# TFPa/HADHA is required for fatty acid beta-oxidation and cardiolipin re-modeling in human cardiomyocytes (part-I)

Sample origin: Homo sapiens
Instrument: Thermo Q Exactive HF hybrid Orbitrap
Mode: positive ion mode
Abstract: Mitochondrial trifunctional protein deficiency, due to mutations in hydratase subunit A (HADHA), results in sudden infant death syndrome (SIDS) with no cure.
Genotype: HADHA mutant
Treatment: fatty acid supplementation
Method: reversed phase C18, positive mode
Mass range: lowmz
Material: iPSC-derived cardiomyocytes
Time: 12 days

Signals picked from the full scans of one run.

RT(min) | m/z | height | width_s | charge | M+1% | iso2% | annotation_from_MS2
5.64 | 141.000 | 3.3e6 | 22 | - | - | - |
5.66 | 745.557 | 4.7e7 | 5 | 1 | 26 | - |
5.66 | 795.572 | 7.7e6 | 5 | 1 | 27 | - |
5.67 | 744.590 | 1.2e8 | 3 | 1 | 48 | - |
5.67 | 822.637 | 2.4e7 | 4 | 1 | 52 | 15 | C48H88NO7P [M+H]+
5.67 | 888.647 | 6.4e6 | 8 | 1 | 49 | 18 |
5.68 | 163.133 | 3.4e6 | 26 | - | - | - |
5.70 | 720.590 | 1.0e8 | 5 | 1 | 45 | 11 | PC O-32:0, C40H82NO7P [M+H]+
5.70 | 794.606 | 3.3e7 | 4 | 1 | 48 | - | PC O-38:5, C46H84NO7P [M+H]+
5.70 | 836.616 | 1.6e7 | 4 | 1 | 56 | - |
5.70 | 774.600 | 1.5e7 | 5 | 1 | 48 | 14 |
5.73 | 812.616 | 1.9e8 | 5 | 1 | 52 | 15 | C46H87NO8P+
5.73 | 537.535 | 8.2e6 | 4 | 1 | 43 | 8 |
5.73 | 752.558 | 2.4e8 | 3 | 1 | 50 | 13 |
5.73 | 770.605 | 1.5e7 | 5 | 1 | 51 | - |
5.73 | 776.558 | 5.7e6 | 4 | 1 | 50 | - |
5.73 | 821.625 | 3.5e6 | 4 | - | - | - |
5.74 | 746.606 | 2.8e8 | 5 | 1 | 46 | 12 |
5.74 | 726.543 | 7.6e6 | 3 | 1 | 54 | 11 |
5.75 | 842.590 | 1.0e7 | 5 | 1 | 54 | 17 | PS 40:3, C46H84NO10P [M+H]+
5.80 | 778.574 | 5.5e7 | 4 | 1 | 51 | 14 | C45H80NO7P [M+H]+
5.80 | 800.556 | 2.9e6 | 4 | 1 | 50 | 13 |
5.80 | 676.528 | 3.4e6 | 4 | - | - | - |
5.83 | 149.023 | 1.8e7 | 7 | - | - | - | C8H5O3+
5.83 | 796.621 | 1.8e7 | 4 | 1 | 50 | 16 |
5.83 | 663.454 | 2.6e7 | 4 | 1 | 46 | 11 |
5.83 | 552.535 | 2.0e7 | 4 | 1 | 39 | 8 | Cer 35:1;O2, C35H69NO3 [M+H]+
5.83 | 750.558 | 1.8e7 | 3 | 1 | 53 | - |
5.83 | 772.621 | 1.8e7 | 5 | 1 | 50 | 11 | PC O-36:2, C44H86NO7P [M+H]+
5.83 | 680.480 | 1.2e7 | 4 | 1 | 47 | 11 | C42H67NO4P+
5.83 | 764.574 | 8.0e6 | 3 | 1 | 52 | 15 |
5.83 | 822.637 | 7.3e6 | 5 | 1 | 53 | 15 | PC O-40:5, C48H88NO7P [M+H]+
5.83 | 534.524 | 6.7e6 | 4 | 1 | 41 | 8 | Cer 35:1;O2, C35H69NO3 [M+H-H2O]+
5.83 | 574.517 | 3.0e6 | 3 | 1 | 43 | 9 |
5.87 | 794.569 | 2.0e7 | 4 | 1 | 48 | - | C45H81NO8P+
5.89 | 149.023 | 1.9e7 | 9 | - | - | - | C8H5O3+
5.89 | 838.632 | 1.9e8 | 4 | 1 | 53 | 16 |
5.89 | 702.543 | 6.3e7 | 3 | 1 | 42 | 9 | C39H77NO7P+
5.89 | 812.616 | 4.0e7 | 4 | 1 | 53 | 14 | C46H87NO8P+
5.89 | 770.569 | 1.8e7 | 4 | 1 | 46 | 13 | C43H81NO8P+
5.90 | 759.637 | 5.5e7 | 4 | 1 | 50 | 13 | C43H87N2O6P [M+H]+
5.92 | 752.559 | 1.5e8 | 4 | 1 | 46 | 13 |
5.92 | 778.574 | 2.0e7 | 4 | 1 | 46 | - | C45H80NO7P [M+H]+
5.92 | 785.653 | 1.7e7 | 4 | 1 | 45 | - | C45H90N2O6P+
5.92 | 864.647 | 1.2e7 | 4 | 1 | 52 | 19 | C50H90NO8P [M+H]+
5.93 | 729.562 | 7.5e6 | 5 | - | - | - |
5.95 | 728.559 | 1.6e7 | 5 | - | - | - | C41H78NO7P [M+H]+
5.96 | 762.601 | 3.0e8 | 5 | 1 | 46 | 12 | PC 34:0, C42H84NO8P [M+H]+
5.96 | 190.647 | 3.0e6 | 5 | 2 | 11 | - |
5.97 | 784.583 | 5.9e6 | 4 | 1 | 45 | - | C42H84NNaO8P+
5.99 | 811.668 | 3.6e7 | 5 | 1 | 53 | 15 | C47H92N2O6P+
5.99 | 796.621 | 8.5e6 | 4 | 1 | 47 | - |
5.99 | 149.023 | 1.6e7 | 2 | - | - | - | C8H5O3+
6.03 | 788.617 | 5.3e8 | 6 | 1 | 48 | 13 | C44H87NO8P+
6.03 | 810.598 | 1.1e7 | 5 | 1 | 49 | - | C44H86NNaO8P+
6.03 | 197.150 | 5.4e6 | 6 | 2 | 12 | - |
6.03 | 197.156 | 3.5e6 | 6 | 2 | 12 | - |
6.04 | 149.023 | 1.4e7 | 2 | - | - | - | C8H5O3+
6.08 | 796.585 | 1.5e8 | 3 | 1 | 50 | 14 | PE 40:4, C45H82NO8P [M+H]+
6.08 | 814.632 | 1.0e8 | 3 | 1 | 51 | 15 | C46H88NO8P [M+H]+
6.08 | 770.569 | 2.2e7 | 3 | 1 | 46 | 12 | PE 38:3, C43H80NO8P [M+H]+
6.08 | 864.648 | 1.3e7 | 3 | 1 | 54 | 18 | C50H90NO8P [M+H]+
6.08 | 818.564 | 4.5e6 | 3 | 1 | 43 | 12 |
6.08 | 844.607 | 3.2e6 | 4 | 1 | 41 | 20 | PS 40:2, C46H86NO10P [M+H]+
6.08 | 823.640 | 2.8e6 | 3 | - | - | - |
6.11 | 798.636 | 1.1e7 | 5 | 1 | 50 | 14 | PC O-38:3, C46H88NO7P [M+H]+
6.12 | 149.023 | 2.3e7 | 5 | - | - | - | C8H5O3+
6.12 | 634.540 | 1.0e7 | 4 | 1 | 42 | 8 |
6.13 | 639.496 | 3.3e6 | 3 | 1 | 45 | 11 |
6.14 | 720.554 | 1.0e7 | 4 | 1 | 45 | 11 | PE 34:0, C39H78NO8P [M+H]+
6.16 | 824.652 | 6.4e6 | 5 | 1 | 49 | 12 | C48H91NO7P+
6.16 | 778.575 | 5.9e6 | 4 | 1 | 53 | - | C45H81NO7P+
6.16 | 588.533 | 3.4e6 | 3 | 1 | 41 | 8 |
6.16 | 548.540 | 3.4e6 | 4 | 1 | 39 | - | Cer 36:1;O2, C36H71NO3 [M+H-H2O]+
6.17 | 566.551 | 1.2e7 | 4 | 1 | 41 | 8 | Cer 36:1;O2, C36H71NO3 [M+H]+
6.17 | 822.637 | 7.0e6 | 4 | 1 | 53 | - | C48H89NO7P+
6.17 | 665.512 | 3.6e6 | 4 | 1 | 43 | 10 |
6.19 | 660.556 | 1.0e7 | 4 | 1 | 44 | 11 | DG 38:5, C41H70O5 [M+NH4]+
6.19 | 584.525 | 3.2e6 | 9 | 1 | 38 | - |
6.22 | 746.570 | 6.6e7 | 4 | 1 | 46 | 12 |
6.22 | 754.574 | 2.9e7 | 4 | 1 | 49 | 13 |
6.22 | 149.023 | 2.1e7 | 6 | - | - | - | C8H5O3+
6.22 | 840.648 | 1.5e7 | 5 | 1 | 54 | 15 |
6.22 | 799.670 | 4.3e6 | 4 | 1 | 54 | 14 | C46H92N2O6P+
6.23 | 768.551 | 3.6e6 | 7 | - | - | - |
6.24 | 772.585 | 5.6e6 | 4 | 1 | 46 | - | C43H83NO8P+
6.24 | 831.695 | 3.8e6 | 3 | 1 | 54 | 12 |
6.25 | 610.540 | 9.4e6 | 5 | 1 | 42 | 9 |
6.25 | 746.605 | 3.7e6 | 4 | 1 | 45 | - |
6.27 | 615.496 | 3.9e6 | 4 | 1 | 45 | 8 |
6.28 | 149.023 | 2.3e7 | 4 | - | - | - | C8H5O3+
6.30 | 772.622 | 2.8e6 | 6 | 1 | 48 | - | PC O-36:2, C44H86NO7P [M+H]+
6.32 | 636.556 | 4.2e6 | 4 | 1 | 41 | - | DG 36:3, C39H70O5 [M+NH4]+
6.34 | 149.023 | 2.4e7 | 6 | - | - | - | C8H5O3+
6.35 | 748.621 | 1.7e7 | 4 | 1 | 47 | 12 | C42H87NO7P+
6.38 | 780.590 | 4.3e7 | 4 | 1 | 50 | 13 |
6.38 | 840.648 | 3.8e7 | 4 | 1 | 52 | 15 |
6.38 | 866.663 | 4.7e6 | 8 | 1 | 57 | 15 |
6.39 | 802.572 | 4.6e6 | 6 | 1 | 48 | 15 |
6.40 | 565.567 | 2.8e7 | 4 | 1 | 42 | 9 |
6.40 | 774.637 | 3.1e6 | 6 | 1 | 46 | 12 | PC O-36:1, C44H88NO7P [M+H]+
6.41 | 652.672 | 9.4e6 | 4 | 1 | 46 | 11 |
6.41 | 666.687 | 3.6e6 | 4 | 1 | 49 | 14 |
6.44 | 141.000 | 2.7e6 | 12 | - | - | - |
6.46 | 301.141 | 5.8e6 | 6 | 1 | 17 | - |
6.52 | 163.133 | 3.5e6 | 87 | - | - | - |
6.54 | 813.685 | 3.2e8 | 4 | 1 | 53 | 15 | C47H94N2O6P+
6.54 | 798.601 | 1.8e7 | 4 | 1 | 51 | 16 | PE 40:3, C45H84NO8P [M+H]+
6.54 | 835.666 | 1.4e7 | 7 | 1 | 55 | 15 | C47H93N2NaO6P+
6.54 | 730.574 | 1.0e7 | 4 | 1 | 44 | 11 | C41H81NO7P+
6.54 | 203.417 | 3.3e6 | 4 | 2 | 13 | - |
6.58 | 787.669 | 5.3e7 | 5 | 1 | 51 | 14 |
6.58 | 790.632 | 5.6e6 | 4 | 1 | 48 | 13 | PC 36:0, C44H88NO8P [M+H]+
6.60 | 149.023 | 2.0e7 | 5 | - | - | - | C8H5O3+
6.61 | 816.648 | 1.2e7 | 5 | 1 | 49 | 13 | PC 38:1, C46H90NO8P [M+H]+
6.61 | 809.651 | 3.6e6 | 4 | 1 | 46 | 18 |
6.62 | 662.572 | 4.4e6 | 5 | 1 | 47 | 14 | DG 38:4, C41H72O5 [M+NH4]+
6.62 | 667.527 | 3.0e6 | 4 | 1 | 48 | - |
6.65 | 548.504 | 3.7e7 | 4 | 1 | 39 | 8 | C35H66NO3+
6.65 | 688.588 | 3.1e6 | 4 | 1 | 53 | 18 |
6.71 | 149.023 | 2.2e7 | 7 | - | - | - | C8H5O3+
6.72 | 591.496 | 6.1e6 | 4 | 1 | 38 | 8 |
6.72 | 586.540 | 3.8e6 | 4 | 1 | 37 | 9 | DG 32:0, C35H68O5 [M+NH4]+
6.74 | 141.000 | 3.0e6 | 10 | - | - | - |
6.77 | 612.556 | 2.0e7 | 4 | 1 | 39 | 9 | DG 34:1, C37H70O5 [M+NH4]+
6.77 | 617.512 | 1.2e7 | 4 | 1 | 45 | 9 |
6.79 | 149.023 | 2.3e7 | 4 | - | - | - | C8H5O3+
6.79 | 815.700 | 4.0e6 | 5 | 1 | 57 | 16 | C47H96N2O6P+
6.80 | 662.572 | 2.8e7 | 4 | 1 | 46 | 11 | DG 38:4, C41H72O5 [M+NH4]+
6.80 | 667.527 | 1.7e7 | 4 | 1 | 48 | 11 |
6.84 | 638.572 | 1.3e7 | 4 | 1 | 44 | - | DG 36:2, C39H72O5 [M+NH4]+
6.84 | 832.664 | 8.5e6 | 5 | 1 | 55 | 16 | C48H91NNaO8+
6.84 | 643.527 | 7.4e6 | 4 | 1 | 41 | 11 |
6.84 | 810.682 | 5.7e6 | 5 | 1 | 52 | 15 | HexCer 42:2;O2, C48H91NO8 [M+H]+
6.85 | 149.023 | 2.4e7 | 4 | 1 | 9 | - | C8H5O3+
6.87 | 782.606 | 6.2e6 | 5 | 1 | 50 | 13 | C45H85NO7P+
6.88 | 141.000 | 3.1e6 | 14 | 1 | 8 | - |
6.90 | 149.023 | 2.4e7 | 3 | 1 | 9 | - | C8H5O3+
6.90 | 578.587 | 3.2e6 | 4 | 1 | 44 | 8 | C38H76NO2+
6.93 | 646.614 | 3.5e6 | 4 | 1 | 43 | 12 | Cer 42:3;O2, C42H79NO3 [M+H]+
6.93 | 668.595 | 2.9e6 | 4 | 1 | 48 | 11 |
7.00 | 149.023 | 2.3e7 | 4 | - | - | - | C8H5O3+
7.07 | 593.598 | 2.0e7 | 5 | 1 | 41 | 10 |
7.07 | 680.703 | 5.5e6 | 5 | 1 | 52 | 12 |
7.07 | 615.580 | 3.8e6 | 5 | 1 | 45 | 9 |
7.10 | 269.226 | 3.3e6 | 11 | 1 | 24 | 1 |
7.15 | 149.023 | 2.3e7 | 6 | - | - | - | C8H5O3+
7.21 | 149.023 | 2.6e7 | 6 | 1 | 9 | - | C8H5O3+
7.22 | 815.700 | 2.5e7 | 5 | 1 | 51 | 14 | C47H96N2O6P+
7.22 | 837.682 | 5.9e6 | 5 | 1 | 53 | 15 |
7.23 | 141.000 | 3.0e6 | 29 | - | - | - |
7.25 | 690.604 | 3.2e6 | 4 | 1 | 46 | 12 | DG 40:4, C43H76O5 [M+NH4]+
7.25 | 695.559 | 3.0e6 | 4 | 1 | 48 | 13 |
7.27 | 149.023 | 2.4e7 | 2 | - | - | - | C8H5O3+
7.32 | 149.023 | 2.2e7 | 2 | - | - | - | C8H5O3+
7.41 | 149.023 | 2.4e7 | 7 | 1 | 9 | - | C8H5O3+
7.42 | 645.543 | 3.5e6 | 5 | 1 | 47 | 12 |
7.44 | 640.588 | 3.1e6 | 5 | - | - | - | DG 36:1, C39H74O5 [M+NH4]+
7.46 | 647.459 | 6.3e6 | 4 | 1 | 47 | 12 |
7.47 | 163.133 | 3.5e6 | 17 | - | - | - |
7.49 | 735.734 | 3.6e6 | 4 | 1 | 52 | 13 |
7.50 | 648.629 | 3.3e7 | 4 | 1 | 47 | 11 | Cer 42:2;O2, C42H81NO3 [M+H]+
7.50 | 149.023 | 2.9e7 | 6 | 1 | 9 | - | C8H5O3+
7.50 | 670.611 | 1.7e7 | 4 | 1 | 47 | 12 |
7.50 | 630.618 | 9.2e6 | 4 | 1 | 47 | - | C42H80NO2+
7.50 | 622.613 | 4.3e6 | 4 | 1 | 45 | 10 | Cer 40:1;O2, C40H79NO3 [M+H]+
7.55 | 632.634 | 4.7e6 | 5 | 1 | 47 | 11 | C42H82NO2+
7.66 | 149.023 | 3.0e7 | 7 | 1 | 8 | - | C8H5O3+
7.73 | 163.133 | 3.6e6 | 18 | 1 | 11 | - |
7.74 | 141.000 | 3.2e6 | 30 | 1 | 7 | 5 |
7.76 | 269.226 | 4.8e7 | 6 | 1 | 22 | 2 |
7.76 | 149.023 | 2.6e7 | 2 | - | - | - | C8H5O3+
7.90 | 163.133 | 3.5e6 | 3 | - | - | - |
7.94 | 149.023 | 2.4e7 | 4 | 1 | 9 | - | C8H5O3+
7.97 | 163.133 | 3.4e6 | 2 | - | - | - |
8.00 | 149.023 | 2.5e7 | 3 | - | - | - | C8H5O3+
8.12 | 149.023 | 3.3e7 | 7 | 1 | 6 | - | C8H5O3+
8.12 | 163.133 | 3.5e6 | 25 | - | - | - |
8.14 | 131.162 | 2.7e6 | 12 | - | - | - |
8.15 | 650.645 | 5.4e6 | 5 | 1 | 46 | 12 | Cer 42:1;O2, C42H83NO3 [M+H]+
8.15 | 672.627 | 4.1e6 | 5 | 1 | 49 | 11 |
8.21 | 141.000 | 3.1e6 | 11 | - | - | - |
8.26 | 149.023 | 2.9e7 | 10 | - | - | - | C8H5O3+
8.26 | 131.162 | 2.9e6 | 10 | - | - | - |
8.35 | 149.023 | 2.5e7 | 3 | - | - | - | C8H5O3+
8.36 | 141.000 | 2.8e6 | 19 | - | - | - |
8.41 | 131.162 | 2.9e6 | 7 | - | - | - |
8.43 | 269.226 | 1.1e7 | 5 | 1 | 21 | 2 |
8.45 | 149.023 | 3.0e7 | 6 | - | - | - | C8H5O3+
8.45 | 163.133 | 3.1e6 | 8 | - | - | - |
8.46 | 301.141 | 1.6e7 | 80 | 1 | 19 | - |
8.46 | 413.266 | 3.8e6 | 79 | - | - | - |
8.54 | 149.023 | 2.9e7 | 6 | 1 | 8 | - | C8H5O3+
8.61 | 149.023 | 2.6e7 | 4 | 1 | 9 | - | C8H5O3+
8.77 | 149.023 | 2.8e7 | 4 | - | - | - | C8H5O3+
8.81 | 131.162 | 3.0e6 | 33 | - | - | - |
8.85 | 149.023 | 2.9e7 | 4 | 1 | 9 | - | C8H5O3+
8.87 | 882.734 | 1.1e7 | 4 | 1 | 65 | 22 |
8.88 | 149.023 | 3.2e7 | 3 | - | - | - | C8H5O3+
8.88 | 163.133 | 3.3e6 | 20 | - | - | - |
8.88 | 599.504 | 3.6e6 | 4 | 1 | 40 | 10 |
8.92 | 149.023 | 3.0e7 | 4 | 1 | 9 | - | C8H5O3+
9.06 | 163.133 | 3.0e6 | 5 | - | - | - |
9.10 | 149.023 | 3.1e7 | 14 | 1 | 9 | 1 | C8H5O3+
9.11 | 131.162 | 3.0e6 | 13 | - | - | - |
9.23 | 149.023 | 3.0e7 | 3 | - | - | - | C8H5O3+
9.27 | 880.718 | 1.1e7 | 5 | 1 | 62 | 23 |
9.31 | 918.755 | 3.1e6 | 4 | 1 | 63 | - |
9.35 | 131.162 | 3.2e6 | 11 | - | - | - |
9.35 | 149.023 | 4.4e7 | 8 | 1 | 9 | - | C8H5O3+
9.35 | 380.280 | 4.3e6 | 104 | 1 | 22 | - | C22H38NO4+
9.35 | 842.724 | 3.2e6 | 10 | 1 | 60 | - | TG 50:5, C53H92O6 [M+NH4]+
9.38 | 163.133 | 3.1e6 | 29 | - | - | - |
9.42 | 149.023 | 2.9e7 | 2 | - | - | - | C8H5O3+
9.43 | 868.739 | 4.3e6 | 8 | 1 | 61 | - |
9.53 | 818.724 | 4.1e6 | 14 | 1 | 57 | - |
9.55 | 149.023 | 3.2e7 | 8 | 1 | 8 | - | C8H5O3+
9.57 | 894.755 | 5.0e6 | 13 | 1 | 66 | - |
9.59 | 131.162 | 3.1e6 | 15 | - | - | - |
9.61 | 149.023 | 3.2e7 | 8 | 1 | 8 | - | C8H5O3+
9.62 | 163.133 | 3.3e6 | 23 | - | - | - |
9.62 | 141.000 | 3.1e6 | 42 | 1 | 7 | - |
9.73 | 920.770 | 1.3e7 | 5 | 1 | 67 | - |
9.74 | 925.726 | 3.9e6 | 6 | - | - | - |
9.75 | 149.023 | 3.3e7 | 4 | 1 | 9 | - | C8H5O3+
9.75 | 946.786 | 1.3e7 | 5 | 1 | 69 | - |
9.75 | 951.741 | 3.5e6 | 5 | 1 | 66 | - |
9.77 | 844.739 | 9.4e6 | 6 | 1 | 60 | 20 | TG 50:4, C53H94O6 [M+NH4]+
9.80 | 131.162 | 3.3e6 | 16 | - | - | - |
9.81 | 875.710 | 4.7e6 | 7 | 1 | 59 | 20 |
9.83 | 149.023 | 3.2e7 | 6 | 1 | 8 | - | C8H5O3+
9.83 | 870.755 | 2.3e7 | 7 | 1 | 62 | - |
9.84 | 794.723 | 7.1e6 | 6 | 1 | 54 | 17 |
9.88 | 896.770 | 3.9e7 | 6 | 1 | 62 | 21 |
9.88 | 922.786 | 2.5e7 | 10 | 1 | 67 | 24 | TG 56:7, C59H100O6 [M+NH4]+
9.88 | 901.725 | 5.7e6 | 7 | 1 | 62 | - |
9.88 | 927.741 | 3.7e6 | 10 | - | - | - | C59H100O6 [M+Na]+
9.91 | 972.802 | 3.8e6 | 17 | 1 | 86 | - | TG 60:10, C63H102O6 [M+NH4]+
9.93 | 820.739 | 1.6e7 | 9 | 1 | 55 | 17 | TG 48:2, C51H94O6 [M+NH4]+
9.95 | 131.162 | 3.2e6 | 8 | - | - | - |
9.96 | 149.023 | 3.0e7 | 6 | - | - | - | C8H5O3+
9.98 | 846.755 | 2.5e7 | 6 | 1 | 59 | 20 | TG 50:3, C53H96O6 [M+NH4]+
9.98 | 851.710 | 3.7e6 | 7 | 1 | 63 | 22 | C53H96O6 [M+Na]+
10.00 | 878.729 | 2.9e6 | 18 | - | - | - |
10.03 | 149.023 | 3.1e7 | 2 | 1 | 9 | - | C8H5O3+
10.03 | 163.133 | 3.2e6 | 66 | - | - | - |
10.03 | 369.352 | 2.9e6 | 6 | 1 | 28 | 6 | C27H45+
10.06 | 953.757 | 4.9e6 | 6 | 1 | 71 | 23 |
10.08 | 948.801 | 3.2e7 | 6 | 1 | 71 | 26 |
10.08 | 974.817 | 2.4e7 | 5 | 1 | 74 | 28 | TG 60:9, C63H104O6 [M+NH4]+
10.08 | 979.773 | 3.3e6 | 6 | 1 | 71 | 26 | C63H104NaO6+
10.17 | 149.023 | 2.8e7 | 12 | - | - | - | C8H5O3+
10.17 | 131.163 | 2.9e6 | 2 | - | - | - |
10.20 | 131.162 | 3.2e6 | 8 | - | - | - |
10.21 | 1000.833 | 6.3e6 | 7 | 1 | 75 | - | TG 62:10, C65H106O6 [M+NH4]+
10.21 | 877.726 | 5.0e6 | 17 | - | - | - |
10.21 | 942.849 | 3.3e6 | 5 | 1 | 71 | - |
10.22 | 872.770 | 5.6e7 | 5 | 1 | 61 | - |
10.24 | 898.786 | 1.6e8 | 4 | 1 | 65 | 21 |
10.24 | 903.741 | 1.1e7 | 6 | 1 | 67 | 21 |
10.24 | 968.864 | 1.0e7 | 4 | 1 | 66 | 21 |
10.24 | 994.880 | 5.3e6 | 7 | 1 | 71 | 28 |
10.24 | 982.879 | 3.5e6 | 5 | 1 | 69 | - |
10.25 | 924.801 | 1.1e8 | 8 | - | - | - | TG 56:6, C59H102O6 [M+NH4]+
10.25 | 929.757 | 7.8e6 | 11 | - | - | - | C59H102O6 [M+Na]+
10.25 | 927.811 | 6.3e6 | 8 | 1 | 24 | 4 |
10.27 | 925.805 | 7.3e7 | 8 | 1 | 35 | - |
10.27 | 796.739 | 7.9e6 | 5 | 1 | 59 | 18 | TG 46:0, C49H94O6 [M+NH4]+
10.27 | 930.759 | 4.8e6 | 11 | 1 | 37 | - |
10.31 | 149.023 | 2.7e7 | 5 | - | - | - | C8H5O3+
10.32 | 822.755 | 4.8e7 | 6 | 1 | 56 | 17 | TG 48:1, C51H96O6 [M+NH4]+
10.32 | 892.833 | 3.9e6 | 6 | 1 | 69 | 24 |
10.32 | 827.710 | 3.5e6 | 3 | 1 | 45 | 13 |
10.32 | 853.725 | 7.2e6 | 5 | 1 | 52 | 16 | C53H98O6 [M+Na]+
10.34 | 141.000 | 3.1e6 | 22 | - | - | - |
10.35 | 848.770 | 1.3e8 | 6 | 1 | 60 | 19 | TG 50:2, C53H98O6 [M+NH4]+
10.36 | 918.848 | 7.5e6 | 6 | 1 | 69 | 23 |
10.37 | 874.786 | 1.5e8 | 6 | 1 | 63 | 21 |
10.37 | 944.864 | 9.2e6 | 6 | 1 | 63 | - |
10.37 | 879.741 | 7.1e6 | 8 | - | - | - |
10.37 | 958.879 | 3.0e6 | 6 | 1 | 75 | 28 |
10.39 | 1002.848 | 1.1e7 | 5 | 1 | 74 | 28 | TG 62:9, C65H108O6 [M+NH4]+
10.40 | 950.817 | 3.2e7 | 6 | 1 | 71 | - | TG 58:7, C61H104O6 [M+NH4]+
10.40 | 977.836 | 1.6e7 | 11 | - | - | - |
10.40 | 880.743 | 4.1e6 | 8 | 1 | 32 | 8 |
10.41 | 149.023 | 2.7e7 | 3 | - | - | - | C8H5O3+
10.43 | 976.833 | 2.3e7 | 11 | - | - | - | TG 60:8, C63H106O6 [M+NH4]+
10.43 | 718.650 | 3.6e6 | 5 | 1 | 56 | 14 | CE 22:4, C49H80O2 [M+NH4]+
10.43 | 369.351 | 3.0e6 | 5 | 1 | 30 | - |
10.45 | 149.023 | 2.8e7 | 4 | - | - | - | C8H5O3+
10.48 | 905.757 | 6.9e6 | 10 | 1 | 68 | - |
10.49 | 1028.864 | 3.8e6 | 6 | 1 | 72 | - | C67H114NO6+
10.51 | 149.023 | 2.7e7 | 3 | - | - | - | C8H5O3+
10.53 | 931.772 | 1.0e7 | 11 | - | - | - | C59H104O6 [M+Na]+
10.57 | 926.817 | 1.7e8 | 5 | 1 | 65 | 23 | TG 56:5, C59H104O6 [M+NH4]+
10.57 | 900.801 | 1.0e8 | 16 | 1 | 61 | - |
10.57 | 952.833 | 9.9e7 | 6 | 1 | 69 | 26 | TG 58:6, C61H106O6 [M+NH4]+
10.57 | 996.895 | 8.9e6 | 5 | 1 | 75 | 27 |
10.57 | 932.775 | 6.7e6 | 11 | 1 | 31 | 9 |
10.57 | 970.879 | 6.6e6 | 4 | 1 | 61 | 23 |
10.57 | 903.811 | 5.1e6 | 16 | - | - | - |
10.57 | 1022.911 | 4.6e6 | 6 | 1 | 62 | 33 |
10.58 | 1010.911 | 3.2e6 | 7 | 1 | 71 | - |
10.59 | 957.788 | 5.4e6 | 9 | 1 | 70 | 25 | C61H106NaO6+
10.64 | 149.023 | 3.0e7 | 6 | - | - | - | C8H5O3+
10.66 | 979.851 | 1.5e7 | 9 | - | - | - |
10.69 | 978.848 | 2.2e7 | 9 | - | - | - | TG 60:7, C63H108O6 [M+NH4]+
10.69 | 894.849 | 2.9e6 | 5 | 1 | 54 | 18 |
10.69 | 826.777 | 6.0e6 | 5 | - | - | - |
10.73 | 824.770 | 3.7e7 | 5 | 1 | 58 | - |
10.73 | 855.741 | 5.3e6 | 5 | 1 | 70 | 19 |
10.73 | 876.802 | 5.8e8 | 4 | 1 | 61 | 20 | TG 52:2, C55H102O6 [M+NH4]+
10.73 | 850.786 | 2.9e8 | 5 | 1 | 59 | 19 |
10.73 | 902.817 | 2.8e8 | 5 | 1 | 64 | 22 | TG 54:3, C57H104O6 [M+NH4]+
10.73 | 946.879 | 3.1e7 | 4 | 1 | 68 | 25 |
10.73 | 920.864 | 1.7e7 | 5 | 1 | 67 | 20 |
10.73 | 1004.863 | 1.5e7 | 8 | 1 | 77 | 25 | TG 62:8, C65H110O6 [M+NH4]+
10.73 | 881.756 | 1.3e7 | 6 | 1 | 50 | 14 | C55H102O6 [M+Na]+
10.73 | 972.895 | 1.3e7 | 5 | 1 | 77 | - |
10.73 | 369.351 | 1.2e7 | 4 | 1 | 35 | 3 | C27H45+
10.73 | 960.894 | 8.2e6 | 4 | 1 | 62 | 29 |
10.73 | 219.196 | 5.9e6 | 4 | 2 | 21 | - |
10.73 | 934.878 | 5.7e6 | 5 | 1 | 54 | 19 |
10.73 | 577.518 | 4.7e6 | 3 | 1 | 42 | 5 |
10.73 | 986.910 | 4.2e6 | 6 | - | - | - |
10.73 | 219.447 | 3.6e6 | 4 | - | - | - |
10.73 | 219.203 | 3.6e6 | 4 | 2 | 21 | - |
10.73 | 932.862 | 3.5e6 | 3 | 1 | 55 | - |
10.73 | 212.693 | 3.2e6 | 4 | - | - | - |
10.73 | 225.700 | 2.9e6 | 5 | 2 | 20 | - |
10.78 | 907.772 | 9.8e6 | 7 | 1 | 64 | 19 | C57H104O6 [M+Na]+
10.78 | 974.901 | 3.8e6 | 5 | - | - | - |
10.78 | 1030.879 | 3.7e6 | 11 | 1 | 79 | - | C67H116NO6+
10.83 | 149.023 | 2.8e7 | 8 | - | - | - | C8H5O3+
10.88 | 928.833 | 7.2e7 | 5 | 1 | 67 | 24 | TG 56:4, C59H106O6 [M+NH4]+
10.88 | 933.788 | 7.8e6 | 5 | 1 | 62 | 21 | C59H106NaO6+
10.88 | 998.911 | 4.2e6 | 5 | 1 | 72 | 25 |
10.90 | 869.833 | 8.6e6 | 5 | 1 | 63 | 22 |
10.91 | 141.000 | 3.3e6 | 38 | - | - | - |
10.93 | 131.162 | 3.4e6 | 7 | - | - | - |
10.93 | 954.849 | 6.6e7 | 8 | 1 | 68 | 25 | TG 58:5, C61H108O6 [M+NH4]+
10.93 | 149.023 | 3.1e7 | 4 | - | - | - | C8H5O3+
10.93 | 959.804 | 7.6e6 | 9 | 1 | 63 | 22 | C61H108NaO6+
10.93 | 1024.927 | 3.3e6 | 8 | 1 | 74 | 32 |
10.93 | 860.807 | 2.9e6 | 5 | 1 | 66 | 26 | C55H102O5 [M+NH4]+
10.96 | 149.023 | 3.2e7 | 2 | - | - | - | C8H5O3+
10.96 | 980.864 | 2.1e7 | 7 | 1 | 72 | 29 | TG 60:6, C63H110O6 [M+NH4]+
10.97 | 910.823 | 3.3e6 | 5 | 1 | 74 | - | C59H104O5 [M+NH4]+
11.00 | 1006.880 | 6.8e6 | 11 | 1 | 77 | 32 | TG 62:7, C65H112O6 [M+NH4]+
11.01 | 149.023 | 3.3e7 | 6 | - | - | - | C8H5O3+
11.03 | 985.820 | 3.2e6 | 8 | 1 | 65 | - | C63H110NaO6+
11.03 | 301.141 | 5.3e6 | 6 | 1 | 18 | - |
11.04 | 131.162 | 3.3e6 | 5 | - | - | - |
11.07 | 150.027 | 3.5e6 | 73 | - | - | - |
11.10 | 883.772 | 5.5e6 | 6 | 1 | 53 | 17 | C55H104O6 [M+Na]+
11.10 | 912.838 | 4.2e6 | 4 | 1 | 63 | 24 | C59H106O5 [M+NH4]+
11.10 | 131.162 | 3.1e6 | 5 | - | - | - |
11.11 | 904.833 | 1.2e8 | 5 | 1 | 64 | 21 | TG 54:2, C57H106O6 [M+NH4]+
11.11 | 878.817 | 1.0e8 | 4 | 1 | 62 | 20 | TG 52:1, C55H104O6 [M+NH4]+
11.11 | 930.848 | 3.4e7 | 6 | 1 | 67 | 25 |
11.11 | 852.802 | 2.6e7 | 4 | 1 | 59 | 21 |
11.11 | 948.895 | 7.0e6 | 4 | 1 | 61 | 19 |
11.11 | 974.911 | 6.6e6 | 5 | 1 | 71 | 26 |
11.11 | 988.927 | 2.8e6 | 6 | 1 | 55 | 25 |
11.15 | 909.788 | 6.0e6 | 7 | 1 | 66 | - |
11.16 | 149.023 | 2.9e7 | 2 | - | - | - | C8H5O3+
11.17 | 935.804 | 3.4e6 | 7 | 1 | 58 | 17 |
11.19 | 149.023 | 3.5e7 | 2 | - | - | - | C8H5O3+
11.21 | 141.000 | 3.2e6 | 15 | - | - | - |
11.22 | 149.023 | 3.5e7 | 3 | - | - | - | C8H5O3+
11.23 | 367.336 | 6.4e6 | 4 | 1 | 27 | - |
11.24 | 957.867 | 1.4e7 | 10 | - | - | - |
11.24 | 982.880 | 1.1e7 | 7 | 1 | 77 | 31 | TG 60:5, C63H112O6 [M+NH4]+
11.26 | 956.864 | 2.0e7 | 10 | - | - | - | TG 58:4, C61H110O6 [M+NH4]+
11.26 | 862.822 | 8.3e6 | 5 | 1 | 66 | - | C55H104O5 [M+NH4]+
11.26 | 836.807 | 5.9e6 | 5 | 1 | 60 | - | C53H102O5 [M+NH4]+
11.27 | 163.133 | 3.2e6 | 27 | - | - | - |
11.28 | 958.871 | 4.6e6 | 10 | - | - | - |
11.28 | 961.820 | 3.7e6 | 9 | 1 | 70 | - |
11.29 | 1008.895 | 4.8e6 | 8 | 1 | 73 | 33 | TG 62:6, C65H114O6 [M+NH4]+
11.36 | 149.023 | 4.5e7 | 7 | 1 | 9 | - | C8H5O3+
11.36 | 301.141 | 1.2e7 | 11 | 1 | 17 | - |
11.36 | 380.280 | 3.9e6 | 25 | 1 | 26 | - | C22H38NO4+
11.36 | 413.266 | 2.9e6 | 10 | 1 | 31 | 5 |
11.43 | 131.162 | 3.7e6 | 20 | - | - | - |
11.45 | 937.820 | 2.8e6 | 6 | 1 | 66 | - |
11.48 | 149.023 | 3.8e7 | 9 | - | - | - | C8H5O3+
11.48 | 932.864 | 1.2e7 | 6 | 1 | 66 | 24 | TG 56:2, C59H110O6 [M+NH4]+
11.48 | 906.849 | 1.2e7 | 5 | 1 | 63 | 22 | TG 54:1, C57H108O6 [M+NH4]+
11.48 | 958.880 | 8.7e6 | 6 | 1 | 68 | 27 | TG 58:3, C61H112O6 [M+NH4]+
11.48 | 880.833 | 5.3e6 | 5 | 1 | 61 | 22 | TG 52:0, C55H106O6 [M+NH4]+
11.51 | 985.898 | 3.2e6 | 9 | 1 | 38 | 11 |
11.51 | 131.162 | 3.6e6 | 9 | - | - | - |
11.54 | 149.023 | 3.8e7 | 8 | - | - | - | C8H5O3+
11.54 | 163.133 | 2.8e6 | 9 | - | - | - |
11.58 | 984.895 | 4.3e6 | 10 | - | - | - | TG 60:4, C63H114O6 [M+NH4]+
11.59 | 369.352 | 8.0e8 | 5 | 1 | 29 | 4 | C27H45+
11.59 | 724.697 | 2.6e8 | 5 | 1 | 54 | - | CE 22:1, C49H86O2 [M+NH4]+
11.59 | 729.652 | 2.0e7 | 6 | 1 | 53 | 15 |
11.59 | 727.706 | 6.8e6 | 5 | 1 | 16 | - |
